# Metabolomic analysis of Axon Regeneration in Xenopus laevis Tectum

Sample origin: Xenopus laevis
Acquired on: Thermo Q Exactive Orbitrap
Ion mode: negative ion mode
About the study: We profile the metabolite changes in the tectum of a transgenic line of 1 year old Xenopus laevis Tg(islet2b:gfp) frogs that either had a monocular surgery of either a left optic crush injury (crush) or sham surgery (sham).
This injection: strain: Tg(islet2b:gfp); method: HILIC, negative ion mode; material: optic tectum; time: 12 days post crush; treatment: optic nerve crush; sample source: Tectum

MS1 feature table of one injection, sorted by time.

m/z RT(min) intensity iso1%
164.8353 1.39 5.7e4 -
226.8237 1.39 5.4e4 -
249.8488 1.39 3.1e4 -
220.8140 1.39 2.1e4 -
218.8169 1.39 2.0e4 -
251.8459 1.39 2.0e4 -
175.9806 1.39 1.1e4 -
241.7578 1.39 9.9e3 -
195.8156 1.39 9.9e3 -
220.8343 1.39 8.8e3 -
277.1308 1.39 8.6e3 -
298.9431 1.39 7.5e3 -
239.7602 1.39 6.9e3 -
177.8441 1.39 6.9e3 -
222.8111 1.39 5.9e3 -
228.8208 1.39 5.2e3 -
205.8393 1.41 9.8e4 -
207.8364 1.41 9.5e4 -
243.8994 1.41 9.4e4 -
146.9651 1.41 8.0e4 -
186.8971 1.41 7.0e4 -
190.9280 1.41 5.9e4 -
245.8948 1.41 3.7e4 -
159.8779 1.41 3.6e4 -
180.9724 1.41 3.4e4 -
209.8334 1.41 3.2e4 -
207.9183 1.41 3.1e4 -
224.9086 1.41 3.0e4 -
141.8671 1.41 2.7e4 -
240.9020 1.41 2.5e4 -
128.9586 1.41 2.4e4 -
161.8750 1.41 2.3e4 -
137.0082 1.41 2.3e4 -
257.8193 1.41 2.2e4 -
197.9627 1.41 2.2e4 -
188.8942 1.41 2.1e4 -
255.8222 1.41 2.0e4 -
195.9055 1.41 1.6e4 -
213.8828 1.41 1.5e4 -
119.9459 1.41 1.5e4 -
242.8994 1.41 1.4e4 -
143.8642 1.41 1.4e4 -
265.8774 1.41 1.4e4 -
122.8930 1.41 1.3e4 -
231.9316 1.41 1.0e4 -
199.8864 1.41 9.0e3 -
242.8960 1.41 8.8e3 -
215.8767 1.41 8.5e3 -
159.8860 1.41 7.9e3 -
161.8490 1.41 7.8e3 -
259.8164 1.41 6.6e3 -
157.8623 1.41 6.2e3 -
206.9214 1.41 5.7e3 -
163.8462 1.41 5.5e3 -
247.8924 1.41 4.3e3 -
352.0728 1.43 1.6e4 11
208.9874 1.43 5.0e3 -
178.9766 1.44 7.3e4 -
162.9815 1.44 4.7e4 -
148.9516 1.44 1.8e4 -
224.9824 1.44 7.2e3 -
372.1301 1.44 4.7e3 -
221.8003 1.50 1.1e5 -
225.7956 1.50 6.3e4 -
186.0014 1.50 6.1e4 -
245.8948 1.50 4.1e4 -
239.9036 1.50 3.7e4 -
292.8966 1.50 3.1e4 -
138.8591 1.50 2.4e4 -
265.8774 1.50 2.2e4 -
180.8991 1.50 1.9e4 -
146.9377 1.50 1.7e4 -
168.8863 1.50 1.7e4 -
240.9020 1.50 1.7e4 -
129.9747 1.50 1.7e4 -
188.8942 1.50 1.4e4 -
128.9585 1.50 1.4e4 -
213.9163 1.50 1.4e4 -
227.7937 1.50 1.4e4 -
210.8836 1.50 9.0e3 -
267.8745 1.50 7.6e3 -
258.9161 1.50 7.2e3 -
235.9260 1.50 7.1e3 -
275.8242 1.50 7.0e3 -
273.8273 1.50 6.5e3 -
255.7708 1.50 5.7e3 -
307.9610 1.50 5.4e3 -
125.8992 1.50 5.2e3 -
136.8609 1.51 4.5e4 -
185.8651 1.51 4.2e4 -
197.8893 1.51 2.0e4 -
114.0163 1.51 1.9e4 -
249.8489 1.51 1.9e4 -
144.9909 1.51 1.5e4 -
173.0842 1.51 5.4e3 -
180.8778 1.51 5.2e3 -
165.0004 1.53 8.4e4 -
92.0058 1.53 7.9e4 -
82.9706 1.53 4.9e4 -
139.0010 1.53 4.4e4 -
